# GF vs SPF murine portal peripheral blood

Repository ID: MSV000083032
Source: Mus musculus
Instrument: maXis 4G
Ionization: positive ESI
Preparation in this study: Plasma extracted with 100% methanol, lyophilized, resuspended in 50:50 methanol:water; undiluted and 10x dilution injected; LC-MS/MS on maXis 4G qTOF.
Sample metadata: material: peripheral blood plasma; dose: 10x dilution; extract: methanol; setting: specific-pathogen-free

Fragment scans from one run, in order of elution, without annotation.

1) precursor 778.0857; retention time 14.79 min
195.107 18
240.992 14
256.969 15
266.933 19
271.915 18
300.796 14
397.214 19
401.721 14
428.754 17
575.681 15
609.417 14
649.396 15
651.952 13
654.272 13
682.776 17
693.992 100
736.044 22
737.045 33

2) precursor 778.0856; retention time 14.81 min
153.011 21
162.963 15
200.987 18
225.925 9
277.934 13
298.920 10
327.085 10
379.784 10
395.099 23
399.961 14
604.170 12
620.737 12
658.698 10
679.387 19
681.787 10
693.989 100
695.016 13
736.044 11

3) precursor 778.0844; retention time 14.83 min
205.931 18
235.992 14
256.863 21
263.021 20
318.926 20
327.998 15
414.388 24
532.735 19
561.967 22
568.244 15
572.695 20
617.939 17
653.789 21
693.987 100
694.976 31
695.023 16
736.034 33
737.044 32

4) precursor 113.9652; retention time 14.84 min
83.048 7
85.941 4
87.092 5
89.941 2
90.949 43
95.018 6
100.947 6
113.965 100

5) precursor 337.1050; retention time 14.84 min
143.005 12
143.961 10
148.946 16
159.009 9
160.965 10
191.058 7
197.059 19
198.878 7
207.105 13
221.963 11
244.952 14
270.943 11
272.868 14
276.011 9
277.154 13
278.913 21
303.870 14
337.105 100

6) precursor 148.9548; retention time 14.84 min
79.002 8
79.056 9
84.962 100
88.015 10
90.904 9
90.979 8
102.971 11
104.007 13
105.031 7
107.949 4
111.047 7
112.957 5
116.969 7
117.003 11
118.965 6
121.034 9
130.967 20
132.007 44

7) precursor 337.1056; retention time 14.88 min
115.955 14
176.999 13
191.022 15
213.885 20
214.971 15
224.979 17
225.833 13
226.871 12
247.207 12
254.976 12
255.870 12
260.859 9
263.105 24
266.914 17
269.048 18
293.896 12
330.867 18
337.107 100

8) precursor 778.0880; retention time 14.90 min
199.983 14
285.023 12
315.946 24
320.913 16
322.929 18
475.756 13
482.810 12
483.004 17
495.259 22
557.195 19
580.899 16
581.876 12
598.613 12
683.793 16
688.900 14
693.999 100
702.492 12
736.052 21

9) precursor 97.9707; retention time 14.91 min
79.017 9
84.963 27
87.005 34
96.012 100

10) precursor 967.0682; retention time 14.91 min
83.025 12
175.985 14
209.937 13
229.928 32
236.959 15
268.918 13
398.875 15
453.936 23
466.730 11
677.987 16
745.194 12
769.304 12
806.082 34
811.708 14
907.996 14
922.005 100
922.999 17
923.051 12

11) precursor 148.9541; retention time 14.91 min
84.046 10
84.962 100
88.953 8
99.006 23
102.969 13
104.012 34
105.035 16
107.950 8
120.079 8
121.970 16
122.021 8
124.970 8
130.968 28
131.932 16
132.007 21
137.017 15
137.040 13
147.043 9

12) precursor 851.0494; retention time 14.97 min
165.949 5
245.941 5
299.931 5
348.970 5
357.944 5
359.952 6
390.983 5
451.949 6
523.958 8
543.958 7
558.719 5
563.962 5
627.994 6
675.977 22
693.995 5
808.001 100
808.998 30
851.052 22

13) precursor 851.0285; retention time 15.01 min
234.966 8
247.294 7
248.922 7
257.945 8
317.942 9
319.933 17
391.938 13
431.945 7
436.949 11
523.949 7
543.954 11
563.956 20
635.952 11
655.976 9
675.973 41
696.982 9
808.000 100
808.997 26
